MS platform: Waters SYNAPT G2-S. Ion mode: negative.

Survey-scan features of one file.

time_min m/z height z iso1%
0.16 418.0674 5.4e2 - -
0.17 297.2309 9.4e2 - -
0.17 571.2929 7.8e2 - -
0.17 477.1975 7.3e2 - -
0.17 475.1522 6.7e2 - -
0.17 270.8530 6.2e2 - -
0.17 491.1541 5.3e2 - -
0.17 608.2203 4.7e2 - -
0.21 390.0393 8.5e2 - -
0.21 673.1783 7.0e2 - -
0.21 431.1749 6.1e2 - -
0.23 368.9599 7.5e2 - -
0.23 527.2132 5.0e2 - -
0.23 281.2359 4.4e2 - -
0.24 322.0972 1.2e3 - -
0.24 885.5067 5.8e2 - -
0.24 720.1813 4.9e2 - -
0.24 134.9544 4.6e2 - -
0.26 278.9012 1.2e3 - -
0.26 333.1512 6.8e2 - -
0.26 262.0551 5.9e2 - -
0.26 404.0509 5.8e2 - -
0.26 308.8473 4.9e2 - -
0.26 191.9381 4.9e2 - -
0.28 260.9207 9.2e2 - -
0.28 326.8887 7.7e2 - -
0.28 362.8580 7.3e2 - -
0.28 331.9627 4.8e2 - -
0.29 601.2990 8.6e2 - -
0.29 266.1409 6.7e2 - -
0.29 577.2486 5.7e2 - -
0.29 286.9811 5.4e2 - -
0.31 546.2532 1.6e3 - -
0.31 395.2220 7.3e2 - -
0.31 287.8786 5.5e2 - -
0.38 394.0311 9.0e2 - -
0.38 481.2854 7.7e2 - -
0.38 326.1875 7.0e2 - -
0.38 153.9920 6.0e2 - -
0.40 170.0287 1.1e4 1 10
0.40 415.2411 9.1e2 - -
0.40 350.1052 7.9e2 - -
0.40 216.9222 6.2e2 - -
0.40 288.0066 5.7e2 - -
0.40 116.9878 5.5e2 - -
0.41 338.1428 2.2e5 1 17
0.41 320.1328 2.5e3 - -
0.41 469.2434 1.8e3 - -
0.41 438.0659 1.6e3 - -
0.41 469.2575 7.8e2 - -
0.41 608.2461 6.5e2 - -
0.41 479.0691 5.4e2 - -
0.41 320.9068 4.8e2 - -
0.41 611.2144 4.3e2 - -
0.43 354.1371 2.8e3 1 28
0.43 406.1293 2.0e3 - -
0.43 279.1621 8.1e2 - -
0.43 326.9019 7.4e2 - -
0.43 257.0018 7.4e2 - -
0.43 352.1208 7.3e2 - -
0.43 518.8294 6.7e2 - -
0.43 567.3466 6.3e2 - -
0.43 528.8230 6.3e2 - -
0.43 631.1802 4.9e2 - -
0.43 849.8788 4.6e2 - -
0.45 571.3081 1.4e3 - -
0.45 324.8790 9.3e2 - -
0.45 306.9164 7.2e2 - -
0.45 431.1884 5.2e2 - -
0.45 273.0150 4.8e2 - -
0.45 356.8614 4.7e2 - -
0.47 305.9138 1.2e3 - -
0.47 437.2306 8.9e2 - -
0.47 569.2972 7.4e2 - -
0.47 331.9776 5.5e2 - -
0.47 270.8635 5.1e2 - -
0.48 460.8343 8.8e2 - -
0.48 850.3831 7.5e2 - -
0.48 148.9573 7.1e2 - -
0.48 475.1992 6.9e2 - -
0.48 502.8545 5.5e2 - -
0.52 495.2493 1.0e3 - -
0.52 318.1178 8.2e2 - -
0.52 524.3208 6.9e2 - -
0.52 394.9749 6.1e2 - -
0.52 318.9066 5.8e2 - -
0.52 290.9337 5.7e2 - -
0.54 336.1266 8.2e3 1 22
0.54 211.9501 7.0e2 - -
0.54 220.1788 6.4e2 - -
0.54 573.2897 5.8e2 - -
0.54 356.9973 5.6e2 - -
0.54 386.8908 4.3e2 - -
0.55 292.9828 9.5e2 - -
0.55 362.0577 7.7e2 - -
0.55 477.2208 6.9e2 - -
0.55 394.0277 6.5e2 - -
0.55 341.2127 4.4e2 - -
0.57 214.9537 8.1e2 - -
0.57 408.9901 8.1e2 - -
